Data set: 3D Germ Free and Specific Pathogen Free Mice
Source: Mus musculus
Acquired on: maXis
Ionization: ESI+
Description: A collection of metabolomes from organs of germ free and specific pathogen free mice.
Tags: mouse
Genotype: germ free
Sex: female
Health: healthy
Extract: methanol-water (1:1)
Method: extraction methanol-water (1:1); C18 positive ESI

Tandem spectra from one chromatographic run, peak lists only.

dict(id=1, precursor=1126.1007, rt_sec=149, peaks=[(95.0760,10.5),(146.0560,20.4),(188.0706,67.3),(203.0724,10.1),(205.0956,100.0),(206.0990,23.4),(277.9401,15.8),(359.1328,10.3),(366.1433,8.9),(528.2431,9.7),(647.5184,11.5),(660.5019,10.1),(782.4019,9.1),(808.1601,9.9),(828.7808,10.3),(829.4219,8.9),(922.0115,25.5),(1063.5090,10.9)])

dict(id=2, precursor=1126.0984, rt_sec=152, peaks=[(118.0864,11.3),(142.9267,11.9),(187.1163,9.1),(188.0704,90.5),(189.0758,14.1),(189.1284,9.4),(205.0976,100.0),(206.1003,20.3),(207.1093,11.3),(247.0890,9.7),(274.1290,9.1),(358.1541,8.9),(429.3672,9.4),(567.0672,9.7),(573.3588,9.7),(922.0051,13.2),(923.0107,9.9),(959.4688,11.9)])

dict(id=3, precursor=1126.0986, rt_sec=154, peaks=[(146.0618,6.0),(147.0626,6.7),(170.0584,7.7),(188.0703,66.0),(189.0773,5.8),(189.1064,7.3),(190.0780,11.0),(205.0976,100.0),(206.1004,6.7),(439.1928,6.1),(532.3032,5.9),(546.2253,5.5),(559.3348,5.7),(574.1181,5.5),(626.2335,7.2),(825.3962,5.5),(922.0132,20.5),(923.0090,9.5)])

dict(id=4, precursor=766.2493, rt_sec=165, peaks=[(264.1081,14.3),(347.1234,17.1),(407.0579,17.1),(422.2541,14.3),(440.1056,16.2),(492.0983,17.3),(492.1618,20.4),(508.1466,20.4),(566.1519,14.8),(604.1655,14.3),(618.1287,25.7),(635.1558,15.2),(731.2245,14.1),(738.2397,15.4),(748.2407,24.3),(749.2126,20.7),(750.2252,15.9),(766.2473,100.0)])

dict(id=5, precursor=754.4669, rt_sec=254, peaks=[(127.0865,18.5),(156.1197,13.8),(171.1151,13.8),(203.0836,14.6),(217.1169,21.9),(229.1125,14.8),(231.1226,18.5),(259.8930,14.0),(261.1443,17.5),(284.1238,25.8),(302.1369,23.4),(326.2381,15.9),(381.2444,14.8),(415.2175,100.0),(416.2201,52.0),(443.2524,22.6),(528.3072,20.3),(754.4700,18.9)])

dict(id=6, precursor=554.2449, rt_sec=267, peaks=[(116.0303,22.6),(136.0854,16.4),(137.1007,20.9),(187.0909,16.4),(213.1212,31.3),(213.1644,17.8),(229.1576,23.0),(270.1185,16.9),(275.1633,17.8),(303.1365,18.3),(362.1254,16.9),(373.1411,18.8),(457.2443,17.3),(489.2118,16.4),(518.2263,39.2),(536.2357,40.8),(537.2351,19.2),(554.2446,100.0)])

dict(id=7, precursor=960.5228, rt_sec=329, peaks=[(141.0197,14.0),(145.0504,26.9),(163.0613,18.6),(163.1503,10.5),(203.1810,18.4),(217.1975,12.6),(219.1772,16.8),(221.1895,11.2),(233.1918,12.0),(275.2377,11.5),(321.0796,15.8),(325.1103,11.8),(423.3611,59.6),(424.3669,22.9),(441.3713,100.0),(442.3763,21.9),(582.3826,14.0),(599.3954,25.7)])

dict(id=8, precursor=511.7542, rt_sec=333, peaks=[(109.1072,15.1),(135.0717,12.7),(183.0436,13.5),(189.1602,19.5),(217.1938,16.2),(241.1940,12.5),(271.0496,16.9),(280.0618,51.3),(407.0899,16.2),(414.0678,13.5),(425.0897,15.8),(427.2157,21.4),(481.0866,74.5),(482.0862,17.4),(485.0835,17.9),(499.0944,12.3),(500.2437,100.0),(500.7399,39.4)])

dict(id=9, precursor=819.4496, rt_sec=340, peaks=[(86.0959,15.7),(121.0862,15.3),(189.0983,13.0),(199.1765,13.2),(281.0908,11.8),(282.2184,13.0),(300.1192,16.1),(347.1347,15.9),(361.0688,14.3),(362.1112,12.2),(430.2408,12.2),(482.3159,14.3),(516.2732,12.8),(625.9902,14.1),(638.7772,12.4),(640.9847,13.6),(661.3914,12.0),(819.4445,100.0)])

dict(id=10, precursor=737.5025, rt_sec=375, peaks=[(102.0533,10.6),(168.9923,10.6),(200.0697,9.7),(201.1339,8.9),(238.0798,9.1),(269.0546,11.6),(330.9071,9.9),(348.9186,9.4),(374.8058,8.6),(383.2580,9.1),(405.6770,12.8),(427.0268,9.2),(437.0920,9.7),(437.1985,16.0),(537.3976,9.4),(561.3165,8.7),(590.7944,9.1),(737.5001,100.0)])

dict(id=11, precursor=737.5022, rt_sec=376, peaks=[(86.0958,9.2),(117.0905,11.3),(171.0710,11.5),(184.0750,11.7),(202.1104,9.2),(234.1729,11.2),(263.1077,10.3),(309.1920,10.3),(345.2262,9.4),(346.2500,9.4),(391.2652,11.5),(437.2030,15.3),(438.2079,13.1),(455.1067,10.0),(505.2664,11.7),(521.7800,10.2),(611.9301,10.5),(737.5026,100.0)])

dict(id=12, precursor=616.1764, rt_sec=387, peaks=[(104.1123,4.7),(169.1087,5.0),(242.1768,5.0),(245.0809,4.1),(337.0952,4.1),(337.2071,4.3),(353.1795,4.6),(359.1369,4.0),(432.0573,4.2),(456.7498,4.9),(457.2453,4.7),(505.1820,4.1),(557.1627,28.7),(558.1669,11.5),(559.1617,5.9),(598.1471,4.1),(614.1807,9.2),(616.1755,100.0)])

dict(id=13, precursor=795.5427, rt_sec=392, peaks=[(104.1097,20.2),(117.0927,15.6),(133.0714,12.0),(175.1326,13.2),(184.0804,13.7),(201.0971,12.4),(211.8677,14.1),(259.1726,12.0),(327.0992,12.0),(336.1964,13.0),(408.6931,13.7),(469.2344,15.3),(566.3240,16.0),(581.0262,12.4),(606.5475,12.6),(657.1599,12.8),(777.0010,13.2),(795.5390,100.0)])

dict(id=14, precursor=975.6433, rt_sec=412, peaks=[(104.1082,10.2),(105.1163,6.0),(184.0690,7.6),(271.1752,4.8),(323.1142,5.0),(340.2916,6.0),(407.9587,6.4),(439.1187,4.9),(459.2533,5.5),(478.3375,5.4),(496.3400,100.0),(497.3454,26.1),(498.3456,14.2),(507.8039,4.9),(518.3254,16.1),(524.3085,5.3),(630.2502,4.9),(696.4289,5.1)])

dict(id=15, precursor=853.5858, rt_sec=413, peaks=[(117.0908,12.8),(201.1083,13.1),(206.1037,19.4),(259.1988,18.6),(313.2782,15.0),(339.2836,13.1),(357.1547,13.9),(358.6778,15.6),(395.6942,17.2),(439.2158,15.6),(476.2502,13.7),(485.2701,13.9),(489.3227,14.5),(495.7416,12.6),(518.3171,19.9),(525.2988,14.2),(732.9403,13.4),(853.5877,100.0)])

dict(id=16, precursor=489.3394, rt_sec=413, peaks=[(167.9321,9.2),(177.0903,9.9),(184.0720,12.6),(207.1295,14.3),(217.1289,12.4),(240.0976,12.4),(244.0988,12.4),(259.0260,11.1),(360.1513,9.9),(372.2438,9.6),(384.1502,11.4),(419.1814,13.5),(425.8451,10.3),(429.3061,9.0),(437.1729,10.9),(437.2007,13.5),(487.0607,9.2),(489.3400,100.0)])

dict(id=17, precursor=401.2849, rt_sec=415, peaks=[(135.0070,11.2),(136.1156,12.8),(170.9748,15.6),(179.1806,10.5),(208.1288,10.7),(247.1733,15.1),(249.0740,12.6),(265.0750,11.0),(296.2927,34.7),(297.2964,23.8),(297.7443,11.2),(298.3002,12.1),(338.2171,10.7),(338.3138,13.0),(343.2089,14.2),(381.3144,11.0),(383.3161,11.0),(401.2867,100.0)])

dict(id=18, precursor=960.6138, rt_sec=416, peaks=[(184.0704,4.4),(216.0686,4.1),(316.0597,3.3),(339.2882,28.5),(340.2906,10.7),(419.2677,4.4),(428.9345,3.4),(438.2932,3.4),(462.2975,18.5),(480.3084,100.0),(481.3121,23.1),(482.3116,8.4),(496.3482,4.1),(502.2881,6.4),(519.3248,3.9),(522.3519,7.0),(524.2711,12.0),(525.2827,4.1)])

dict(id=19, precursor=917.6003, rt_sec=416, peaks=[(124.0151,2.8),(173.0134,3.0),(265.2530,5.3),(339.2902,30.2),(340.2894,12.2),(419.2585,3.1),(420.2924,3.2),(438.2975,35.7),(439.3010,9.1),(460.2756,4.6),(462.2991,17.2),(463.3071,10.4),(480.1601,2.8),(480.3072,100.0),(481.3105,26.4),(482.3153,9.6),(482.3626,3.0),(483.2685,5.5)])

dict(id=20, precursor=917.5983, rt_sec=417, peaks=[(284.2984,4.9),(339.2875,26.3),(340.2911,5.7),(419.2559,4.7),(420.2615,3.9),(421.2758,3.0),(438.2973,45.9),(439.2983,17.8),(440.3007,3.3),(460.2827,3.0),(462.2959,21.1),(463.3021,7.2),(480.3076,100.0),(481.3121,26.4),(482.2652,3.4),(482.3132,8.1),(482.3573,7.5),(483.3312,2.7)])

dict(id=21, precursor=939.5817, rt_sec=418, peaks=[(86.1013,12.2),(104.1090,17.8),(198.0529,12.7),(441.2397,10.2),(441.2966,10.3),(459.2407,23.2),(460.2805,28.5),(461.2859,13.2),(480.3138,10.3),(482.2621,13.2),(496.3309,11.4),(501.1503,10.7),(502.2921,100.0),(503.2929,38.3),(522.3531,41.4),(523.3571,12.2),(544.3297,15.6),(932.9978,11.0)])

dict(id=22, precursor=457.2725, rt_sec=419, peaks=[(140.0687,10.1),(176.9916,36.0),(184.0694,9.9),(195.0052,10.1),(245.9868,10.7),(284.2889,10.1),(285.2886,9.6),(307.2060,10.1),(313.2820,10.2),(323.0883,10.1),(326.9587,9.4),(346.9639,12.6),(373.2289,11.1),(399.2371,10.6),(411.0147,9.0),(417.2389,100.0),(418.2422,13.8),(453.1956,10.2)])

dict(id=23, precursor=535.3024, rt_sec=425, peaks=[(111.0426,48.8),(119.0822,49.6),(121.0665,48.8),(122.0901,52.7),(126.1338,52.7),(133.0853,49.6),(133.1058,58.3),(145.1071,52.7),(184.0751,90.5),(195.0024,55.9),(252.2717,50.4),(257.1510,56.7),(272.9947,51.2),(289.2542,49.6),(363.2830,100.0),(363.3380,48.8),(456.7453,50.4),(474.2714,55.1)])

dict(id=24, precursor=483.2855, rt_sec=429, peaks=[(151.1063,9.7),(176.9928,14.2),(242.2851,11.6),(295.2320,8.1),(300.3018,9.0),(313.2782,17.0),(328.7337,9.9),(339.0346,8.1),(340.2917,14.5),(350.8297,9.4),(363.2860,11.2),(388.9724,8.8),(425.2399,18.8),(443.2537,100.0),(443.3489,8.6),(444.2511,13.0),(477.2217,11.9),(480.3423,10.1)])

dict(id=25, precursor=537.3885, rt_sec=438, peaks=[(86.0978,10.3),(98.9843,9.4),(104.1068,46.6),(105.1061,8.4),(125.0007,11.3),(138.1292,9.4),(163.0174,8.9),(184.0721,100.0),(190.1168,10.5),(223.1631,8.9),(242.2852,13.6),(341.2603,10.5),(341.3190,10.5),(353.3128,10.5),(362.1560,10.1),(477.2308,9.0),(512.8152,10.6),(537.3900,25.4)])

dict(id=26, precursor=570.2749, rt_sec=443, peaks=[(95.0139,11.4),(105.0732,11.9),(123.0428,9.9),(125.0033,10.1),(184.0718,27.0),(210.0774,10.6),(292.2028,11.9),(342.3155,10.1),(368.2112,10.3),(465.2321,71.0),(466.2401,19.8),(475.8409,10.4),(483.2423,100.0),(483.3264,10.6),(484.2542,17.1),(497.1040,10.6),(567.3408,11.5),(570.2692,13.5)])

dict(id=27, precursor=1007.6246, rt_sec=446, peaks=[(184.0746,5.5),(341.3055,25.0),(342.1086,5.4),(342.3102,10.8),(399.2721,5.4),(464.3089,17.3),(482.3219,100.0),(482.4038,5.5),(483.3273,32.5),(483.4095,6.0),(504.3085,10.0),(513.4584,6.1),(524.3676,11.4),(525.3636,12.8),(526.1345,6.8),(526.2913,63.0),(527.2920,15.6),(666.6263,6.0)])

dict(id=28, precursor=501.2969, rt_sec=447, peaks=[(107.0850,5.4),(108.8934,4.4),(120.9674,7.1),(140.0702,4.7),(149.0218,4.2),(164.0060,7.0),(193.1931,4.1),(195.0032,6.9),(255.1306,5.6),(265.1948,4.4),(341.3024,19.0),(361.2696,4.4),(363.3264,4.0),(363.3567,4.3),(443.2534,33.6),(459.1145,4.6),(461.2628,100.0),(462.2722,14.2)])

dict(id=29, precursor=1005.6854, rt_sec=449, peaks=[(101.8524,7.3),(104.1074,9.8),(184.0738,14.9),(264.2081,7.3),(289.1020,9.2),(431.3418,7.3),(450.7066,6.8),(487.2830,10.0),(518.2798,8.9),(523.2244,8.4),(524.0159,7.6),(524.3700,100.0),(525.3745,47.5),(526.3756,11.4),(527.3704,11.1),(546.3511,23.2),(547.3472,8.0),(559.1981,7.1)])

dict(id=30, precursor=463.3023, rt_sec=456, peaks=[(98.9882,9.5),(106.9873,9.8),(137.0798,11.3),(155.0107,11.3),(156.9879,11.7),(215.0860,9.6),(269.1166,9.9),(294.3177,100.0),(295.3235,11.4),(312.3222,23.8),(373.0146,10.3),(373.1222,9.8),(385.1634,11.1),(392.3054,9.6),(393.2458,9.9),(393.2878,10.3),(460.2559,10.1),(463.3028,45.4)])

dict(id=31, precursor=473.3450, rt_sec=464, peaks=[(107.0470,7.7),(113.0015,11.2),(147.0992,9.8),(151.1554,9.3),(152.0610,9.5),(179.0692,8.3),(185.0395,12.3),(193.0527,7.7),(317.2560,9.3),(337.1235,8.2),(346.2249,8.7),(386.1007,12.5),(393.1990,8.5),(395.1052,8.5),(420.9572,8.5),(455.2307,9.5),(470.2695,8.7),(473.3425,100.0)])

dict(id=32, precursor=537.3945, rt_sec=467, peaks=[(45.0702,15.0),(101.0858,14.1),(160.0791,12.6),(176.9914,21.5),(184.0694,12.4),(195.0130,15.4),(216.1370,17.6),(295.1929,13.3),(313.1515,13.9),(313.2676,13.3),(314.3521,12.6),(341.3081,13.5),(355.3351,17.6),(366.3000,13.0),(371.1553,12.8),(393.3444,17.4),(475.2658,13.7),(537.3888,100.0)])

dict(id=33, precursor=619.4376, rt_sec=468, peaks=[(134.0918,18.8),(145.9946,16.2),(147.1184,18.0),(215.1066,14.2),(235.2026,15.0),(249.1465,15.5),(251.0642,15.7),(276.9506,15.2),(294.2256,16.5),(295.1863,16.5),(321.2386,21.1),(351.2436,15.2),(377.2772,14.4),(435.0419,13.9),(497.2856,18.8),(525.2148,17.0),(557.1537,15.7),(619.4422,100.0)])

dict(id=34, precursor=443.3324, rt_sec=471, peaks=[(105.0387,9.4),(106.0148,8.7),(113.0583,8.9),(121.0971,8.9),(136.0831,9.5),(142.0724,9.2),(165.0569,10.6),(165.0948,16.6),(176.8546,13.4),(177.0926,9.9),(181.1203,10.6),(216.9616,8.7),(272.9651,11.9),(317.2023,8.7),(318.1412,8.9),(325.2361,9.0),(399.2404,13.1),(443.3317,100.0)])

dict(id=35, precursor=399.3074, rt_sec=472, peaks=[(97.1006,10.6),(109.1072,13.2),(125.0022,11.3),(158.9792,10.6),(164.1512,12.9),(171.1127,13.4),(191.1761,10.9),(198.9045,14.1),(208.1088,11.8),(231.1410,12.0),(248.0524,10.9),(267.0888,10.2),(283.1543,12.2),(290.2122,10.2),(339.2213,12.5),(340.1226,11.1),(340.2179,11.5),(399.3080,100.0)])

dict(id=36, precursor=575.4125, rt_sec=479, peaks=[(122.9417,11.8),(140.9564,12.7),(142.9505,15.2),(202.1021,12.2),(215.1240,12.2),(253.0144,11.2),(270.9689,13.5),(307.2675,10.8),(311.2591,17.7),(314.2110,11.0),(319.2203,11.8),(343.1945,15.8),(367.1791,12.0),(384.0875,12.4),(387.0071,12.0),(487.4903,11.0),(518.3579,12.2),(575.4102,100.0)])

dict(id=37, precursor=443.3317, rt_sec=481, peaks=[(121.1013,9.3),(157.0797,9.1),(157.0996,7.0),(167.1056,7.0),(184.0693,7.1),(201.1870,9.4),(207.1144,7.1),(223.0675,7.1),(256.2459,8.8),(273.2076,9.3),(293.1924,7.5),(309.2859,7.3),(314.2806,7.9),(316.2819,7.3),(343.2451,10.6),(364.1068,7.9),(415.1273,14.2),(443.3300,100.0)])

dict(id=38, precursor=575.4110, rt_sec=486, peaks=[(125.0088,12.3),(164.9221,23.3),(211.9431,12.5),(222.1396,13.1),(223.0976,12.9),(286.2837,12.5),(287.2060,15.2),(291.2357,12.9),(377.2727,10.6),(381.0351,14.6),(386.2133,10.8),(419.2574,12.9),(457.2637,10.4),(489.2935,12.9),(503.1106,10.6),(513.2559,10.4),(573.3948,17.5),(575.4107,100.0)])

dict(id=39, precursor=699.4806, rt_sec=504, peaks=[(116.0732,3.7),(124.9999,4.1),(137.8255,3.3),(141.0766,4.1),(155.1130,4.0),(184.0741,35.8),(216.0782,3.4),(217.0348,3.5),(228.0415,3.6),(251.1772,4.7),(304.2624,4.1),(329.1194,3.8),(365.2729,3.8),(369.2069,100.0),(370.2119,17.9),(371.1596,4.6),(371.2047,14.1),(489.1723,3.5)])

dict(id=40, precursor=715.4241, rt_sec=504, peaks=[(107.0859,9.0),(114.0603,10.5),(138.0590,9.9),(169.0284,9.0),(184.0670,17.8),(201.0182,9.7),(261.0424,10.3),(261.1734,8.7),(313.2811,10.0),(357.1353,8.9),(362.2588,10.3),(369.2063,100.0),(370.2086,22.8),(371.1973,15.7),(389.1919,11.6),(393.3166,8.7),(645.4767,10.3),(672.3459,12.0)])

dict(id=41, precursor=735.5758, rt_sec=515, peaks=[(133.0900,2.9),(138.0530,4.7),(171.9381,2.8),(184.0741,30.1),(185.0753,5.0),(349.2097,5.2),(350.2139,2.8),(378.3272,3.0),(379.2820,100.0),(380.2845,24.1),(381.1868,2.6),(381.2904,8.3),(393.2697,3.1),(432.8056,2.6),(433.1540,2.7),(496.3301,2.6),(640.6281,2.6),(679.4203,3.1)])

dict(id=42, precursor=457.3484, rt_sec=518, peaks=[(79.8820,4.9),(118.0929,4.9),(127.0171,6.7),(127.0350,5.1),(154.9645,5.2),(177.0900,5.0),(203.1432,5.2),(213.0645,5.7),(219.0749,5.1),(231.1167,4.8),(234.1456,5.1),(269.1263,4.7),(287.1656,6.2),(358.1766,5.3),(379.0974,5.2),(403.1064,4.9),(413.3116,6.1),(457.3489,100.0)])

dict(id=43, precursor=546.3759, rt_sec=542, peaks=[(130.1618,9.1),(140.0705,8.6),(161.0640,7.7),(177.0506,11.3),(179.0745,11.4),(179.1038,8.6),(226.0859,10.0),(263.8277,7.7),(276.1644,10.2),(307.1755,14.3),(379.0747,8.3),(434.2517,26.8),(437.2156,9.8),(438.2194,9.7),(438.2469,10.0),(543.2905,10.8),(544.3798,9.0),(546.3741,100.0)])

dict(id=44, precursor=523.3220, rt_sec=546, peaks=[(90.0541,16.2),(117.0882,15.3),(136.0783,13.9),(149.1381,13.4),(168.1016,13.4),(184.0867,14.8),(193.0824,14.8),(194.0947,16.7),(204.1159,14.8),(264.1197,13.7),(298.3478,13.7),(330.0535,13.7),(381.1896,15.3),(391.2529,14.4),(411.0912,16.0),(465.3450,13.7),(521.2993,19.4),(523.3248,100.0)])

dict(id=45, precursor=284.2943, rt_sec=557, peaks=[(81.0660,10.7),(87.0724,15.6),(89.9749,11.9),(91.0529,10.7),(96.0904,12.7),(105.0671,12.5),(116.1054,20.7),(128.1058,12.5),(133.0736,10.1),(149.1308,15.4),(158.1504,13.5),(200.2043,11.7),(207.1117,8.8),(220.8789,9.9),(225.1238,12.1),(243.1734,9.4),(265.2527,10.3),(284.2921,100.0)])

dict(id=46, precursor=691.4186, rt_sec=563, peaks=[(117.0927,13.2),(175.1336,18.4),(184.0721,21.0),(185.0770,14.8),(186.1278,14.0),(220.1266,11.6),(238.9425,12.0),(259.1727,13.2),(271.1569,12.4),(299.0630,11.8),(353.2279,12.0),(406.3165,12.4),(495.3035,11.8),(503.0260,14.4),(551.4789,12.8),(674.8586,11.8),(689.4639,14.2),(691.4180,100.0)])

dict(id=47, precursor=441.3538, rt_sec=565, peaks=[(101.0698,10.1),(109.0991,9.3),(109.1178,11.2),(121.0996,13.2),(125.0269,14.1),(125.0558,13.4),(184.9043,11.0),(249.0619,13.4),(271.2114,13.9),(303.8471,9.7),(321.2732,10.8),(328.1973,23.4),(351.1730,11.9),(409.1403,9.9),(425.3408,12.6),(438.8816,10.6),(439.3188,11.9),(441.3522,100.0)])

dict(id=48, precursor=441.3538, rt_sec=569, peaks=[(107.0489,7.4),(111.0865,14.4),(136.0437,6.0),(139.0792,8.4),(144.9371,9.7),(165.0923,6.2),(165.1689,8.0),(172.0996,7.4),(179.1434,6.6),(180.0732,7.3),(182.1062,6.8),(207.0576,8.4),(247.2140,7.0),(256.2687,7.0),(311.0124,7.4),(311.9596,6.6),(313.2178,8.4),(441.3543,100.0)])

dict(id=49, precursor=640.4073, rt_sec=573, peaks=[(87.0453,40.8),(117.0927,13.8),(126.8895,17.8),(200.1231,20.9),(203.1263,20.5),(206.1377,14.0),(229.1445,15.1),(258.1529,13.0),(284.7521,15.7),(285.1044,12.3),(341.1566,13.0),(342.2081,12.8),(363.2585,13.2),(481.0945,12.8),(597.8600,12.5),(637.4040,23.0),(638.4081,17.8),(640.4059,100.0)])

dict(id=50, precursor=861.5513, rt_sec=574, peaks=[(259.1730,19.2),(273.1919,21.1),(319.7140,20.0),(415.1724,100.0),(416.1749,91.0),(471.2389,53.5),(473.2366,25.3),(527.2969,86.8),(528.3054,30.2),(529.2977,26.5),(529.3597,20.3),(563.2319,26.2),(581.2261,56.1),(582.2422,23.9),(583.3594,22.8),(619.2872,43.7),(637.3055,41.1),(675.3585,23.7)])

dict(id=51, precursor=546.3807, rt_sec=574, peaks=[(156.0652,10.1),(183.0644,23.4),(185.0821,15.7),(188.1837,9.0),(203.8863,9.4),(258.1338,11.7),(314.1862,11.0),(343.2827,10.6),(360.1848,15.0),(377.1958,9.8),(434.2541,24.0),(437.2119,9.9),(463.3070,10.9),(489.3138,9.5),(543.4236,15.4),(544.3548,13.8),(544.4195,15.8),(546.3756,100.0)])

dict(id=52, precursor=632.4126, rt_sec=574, peaks=[(87.0446,11.3),(162.9080,11.0),(203.1290,11.7),(216.1044,10.8),(216.1356,10.8),(262.1401,10.7),(266.1359,23.0),(280.1708,12.0),(290.1352,18.5),(293.1722,13.6),(308.1451,15.1),(309.1544,14.1),(363.1937,13.2),(572.3876,28.1),(573.4108,16.7),(630.3761,17.2),(630.4108,12.3),(632.4135,100.0)])

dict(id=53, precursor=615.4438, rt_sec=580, peaks=[(117.0931,8.8),(118.9781,7.7),(121.0293,8.8),(162.9106,10.1),(178.1126,8.4),(211.0642,7.8),(265.1398,8.9),(322.1996,7.8),(337.1025,9.8),(357.0939,7.8),(411.2168,9.2),(427.3553,9.2),(438.2729,8.1),(447.3289,8.1),(554.9949,8.0),(558.4893,7.8),(613.3691,12.8),(615.4426,100.0)])

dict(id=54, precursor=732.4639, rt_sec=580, peaks=[(125.0014,11.7),(173.0866,7.9),(184.0743,96.8),(185.0757,10.8),(260.1660,15.9),(306.1702,24.2),(325.1499,7.7),(341.3038,7.3),(361.3247,7.2),(366.2307,8.7),(433.2475,8.9),(559.3020,7.3),(620.3255,9.3),(672.4471,13.7),(673.3820,8.1),(728.5096,10.5),(730.4370,9.8),(732.4628,100.0)])

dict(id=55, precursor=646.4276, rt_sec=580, peaks=[(51.8963,8.4),(108.0879,7.9),(131.0885,7.7),(141.1120,9.4),(151.1062,7.3),(187.0781,7.6),(223.0932,13.3),(280.1524,20.8),(281.1540,7.4),(474.2845,14.3),(534.3044,12.9),(537.2807,7.7),(546.3555,13.0),(586.4042,19.1),(587.3934,14.6),(643.4629,7.4),(644.4095,17.2),(646.4280,100.0)])

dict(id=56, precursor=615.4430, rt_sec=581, peaks=[(80.9516,11.6),(109.1009,14.1),(133.0880,11.2),(151.0744,11.0),(184.8985,11.8),(190.9149,14.9),(238.1410,10.6),(242.2786,14.3),(251.1582,10.4),(264.2600,10.4),(283.2578,11.2),(344.8532,10.8),(427.3797,13.5),(467.2643,10.6),(477.3126,10.4),(612.8695,12.6),(613.4109,11.2),(615.4429,100.0)])

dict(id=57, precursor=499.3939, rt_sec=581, peaks=[(142.9575,12.4),(150.1304,11.3),(156.9554,10.9),(184.8887,14.4),(186.8851,9.1),(191.0275,10.9),(196.1107,10.9),(272.1511,9.3),(284.8089,25.7),(305.3103,9.5),(327.0535,9.1),(328.2507,9.1),(357.1464,9.5),(364.2780,8.9),(437.3950,11.1),(458.2757,9.3),(497.3250,11.1),(499.3953,100.0)])

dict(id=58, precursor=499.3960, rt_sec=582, peaks=[(133.1219,13.9),(179.1407,13.2),(181.1016,10.2),(195.1127,10.8),(207.1749,10.1),(213.0848,10.1),(223.1065,10.1),(237.9448,10.8),(267.1569,10.6),(332.0940,10.2),(352.9775,13.2),(361.1888,14.8),(412.2050,9.9),(441.3369,12.4),(457.2653,9.7),(469.0538,9.7),(496.3206,10.8),(499.3961,100.0)])

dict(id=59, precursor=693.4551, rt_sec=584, peaks=[(87.0465,4.8),(145.0830,4.8),(171.1022,4.9),(211.0931,8.0),(309.2707,5.4),(411.3578,5.6),(429.1776,5.0),(429.2887,5.5),(437.2184,16.7),(438.2335,4.9),(487.3493,6.2),(504.9894,4.9),(505.3526,21.7),(506.3467,6.5),(655.5303,5.3),(664.6312,5.5),(691.4551,10.1),(693.4566,100.0)])

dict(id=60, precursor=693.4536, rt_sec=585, peaks=[(227.1254,10.6),(282.2760,18.6),(302.8318,13.5),(316.2292,9.6),(343.1276,9.1),(346.2190,10.5),(437.2104,13.7),(463.3084,11.5),(505.3576,22.3),(505.4537,11.0),(506.3468,9.5),(507.3639,12.8),(511.1904,10.5),(521.3120,10.3),(630.3341,12.2),(690.3994,14.7),(690.5904,11.5),(693.4512,100.0)])

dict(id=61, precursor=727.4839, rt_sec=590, peaks=[(99.0849,3.7),(124.1079,4.3),(261.1569,3.5),(361.2600,4.2),(460.2475,3.8),(545.4631,3.5),(554.4415,3.5),(560.3869,12.9),(561.3977,10.4),(668.4897,5.1),(685.3394,5.4),(685.4337,100.0),(685.5189,4.6),(686.4364,47.1),(686.5087,4.6),(687.4399,18.4),(688.4476,4.9),(727.4869,29.5)])

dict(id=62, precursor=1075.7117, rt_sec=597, peaks=[(322.3210,4.4),(399.2523,4.4),(412.7702,4.7),(413.2661,36.8),(414.2664,20.0),(415.2805,7.7),(454.3904,5.7),(476.6659,4.4),(499.5677,4.4),(513.3910,5.0),(625.9753,5.1),(685.1896,4.8),(685.4375,100.0),(686.4386,41.5),(687.4391,11.8),(690.0687,4.9),(731.4705,4.6),(1033.0354,4.5)])

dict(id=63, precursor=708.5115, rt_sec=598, peaks=[(173.1208,8.6),(184.0745,49.4),(185.0771,14.9),(291.2291,8.8),(413.2651,11.3),(495.2653,40.7),(495.3163,8.8),(551.3279,80.4),(552.3358,13.2),(553.3294,20.6),(607.3921,100.0),(608.3965,62.6),(609.4092,13.1),(663.4540,98.1),(664.4580,39.3),(665.4569,19.1),(665.5854,10.8),(705.4877,12.7)])

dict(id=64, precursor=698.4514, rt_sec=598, peaks=[(87.0466,19.0),(171.1024,11.9),(186.1252,19.1),(199.1626,12.7),(200.1210,53.8),(203.1256,33.3),(229.1444,12.4),(233.1728,12.5),(258.1632,23.1),(287.1856,25.6),(320.2103,12.5),(360.3240,44.6),(361.3252,20.0),(413.2675,13.9),(515.3281,13.2),(695.9803,20.5),(696.4639,30.5),(698.4507,100.0)])

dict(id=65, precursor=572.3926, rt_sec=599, peaks=[(101.0617,9.7),(161.1345,9.1),(193.1187,10.9),(230.1131,10.0),(235.1750,9.9),(248.1273,29.8),(266.1369,12.9),(348.1400,14.5),(400.2477,12.4),(401.2591,9.7),(429.2191,9.3),(457.3023,11.5),(460.2629,31.0),(461.2750,14.4),(492.8948,9.7),(512.3738,14.9),(570.4283,11.8),(572.3918,100.0)])

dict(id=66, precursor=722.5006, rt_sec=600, peaks=[(184.0755,4.6),(186.1197,2.0),(300.1743,2.1),(413.2656,1.9),(414.2660,2.0),(495.2645,5.4),(497.2679,2.2),(551.3275,14.6),(552.3365,6.7),(553.3345,2.0),(607.3953,11.3),(608.3961,4.2),(608.4768,2.5),(663.4558,9.1),(664.4517,3.4),(685.4363,100.0),(685.6933,1.9),(686.4388,13.0)])

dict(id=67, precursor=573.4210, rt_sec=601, peaks=[(177.0880,20.3),(247.1044,27.0),(248.0922,15.5),(248.1359,14.0),(287.1720,13.8),(331.2329,20.3),(332.2272,12.8),(337.2357,13.8),(359.2279,31.7),(360.2328,23.5),(400.2413,16.8),(437.3657,13.4),(460.2669,35.2),(461.2979,46.5),(461.3530,17.4),(462.2963,27.1),(513.3904,14.9),(573.4221,100.0)])

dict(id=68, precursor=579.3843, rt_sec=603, peaks=[(96.9221,12.3),(101.0054,10.3),(217.1602,12.3),(224.9805,12.7),(225.0967,11.2),(273.8322,11.8),(281.1701,13.8),(282.1676,10.8),(284.8989,10.8),(352.2153,11.2),(401.2318,11.4),(461.3097,10.8),(465.4304,10.4),(514.6877,10.4),(522.3965,14.2),(547.3632,11.9),(577.3738,18.3),(579.3839,100.0)])

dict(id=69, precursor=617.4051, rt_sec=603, peaks=[(137.0957,35.9),(157.1225,100.0),(234.1785,35.9),(255.1904,47.8),(289.2166,37.1),(301.1904,35.9),(313.2065,40.3),(331.2389,39.6),(429.2755,59.2),(473.0564,37.1),(497.3563,35.9),(504.2783,37.1),(534.9886,39.0),(548.2519,35.9),(615.4333,54.7),(615.4784,62.9),(615.5715,88.1),(617.4008,98.7)])

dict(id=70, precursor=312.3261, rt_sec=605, peaks=[(95.0877,9.9),(102.0946,6.9),(116.1092,14.8),(117.1100,5.7),(130.0234,8.9),(144.1461,5.6),(154.9993,10.2),(172.1675,5.6),(225.9572,5.6),(227.1810,5.9),(247.2454,4.8),(268.2988,4.6),(269.1037,7.8),(271.2602,6.5),(272.2629,5.3),(312.3231,100.0)])

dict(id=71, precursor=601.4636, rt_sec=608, peaks=[(89.0798,6.4),(109.0989,5.0),(154.1317,4.9),(167.0700,5.2),(207.1292,5.3),(229.0092,6.4),(270.1872,5.2),(422.2463,4.9),(430.4182,4.9),(434.2953,5.0),(480.9940,5.2),(494.3278,5.4),(504.3510,5.1),(523.7482,5.5),(525.5421,6.3),(533.1479,5.3),(599.3725,6.3),(601.4639,100.0)])

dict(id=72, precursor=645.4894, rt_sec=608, peaks=[(111.0803,10.8),(176.0625,14.9),(207.2121,11.0),(209.0130,11.9),(242.8453,10.2),(244.1698,14.3),(263.1303,11.3),(266.8257,11.7),(284.8130,10.4),(372.8302,10.0),(415.2700,10.2),(421.3318,10.2),(429.2848,10.6),(452.7817,10.8),(474.9445,11.0),(624.4097,10.0),(643.6146,14.7),(645.4937,100.0)])

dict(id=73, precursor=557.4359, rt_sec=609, peaks=[(80.9480,5.2),(87.0447,5.0),(123.0452,4.6),(163.0046,4.5),(225.1152,4.6),(231.1016,4.7),(323.1852,4.5),(325.9500,4.3),(363.0235,5.2),(372.2701,5.0),(389.3567,4.3),(440.1727,6.5),(441.2827,5.0),(508.6816,4.3),(515.4019,5.9),(515.4786,5.0),(555.6274,4.4),(557.4377,100.0)])

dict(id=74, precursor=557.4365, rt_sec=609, peaks=[(84.0642,2.4),(87.0427,2.4),(107.9680,2.7),(108.0920,2.5),(135.0900,2.5),(162.9993,2.7),(196.0744,2.3),(263.1494,2.7),(312.3140,2.5),(331.1487,2.4),(389.2856,2.4),(398.2198,2.6),(436.9875,2.3),(482.9923,2.7),(530.3556,2.5),(537.4843,2.8),(555.4163,2.4),(557.4399,100.0)])
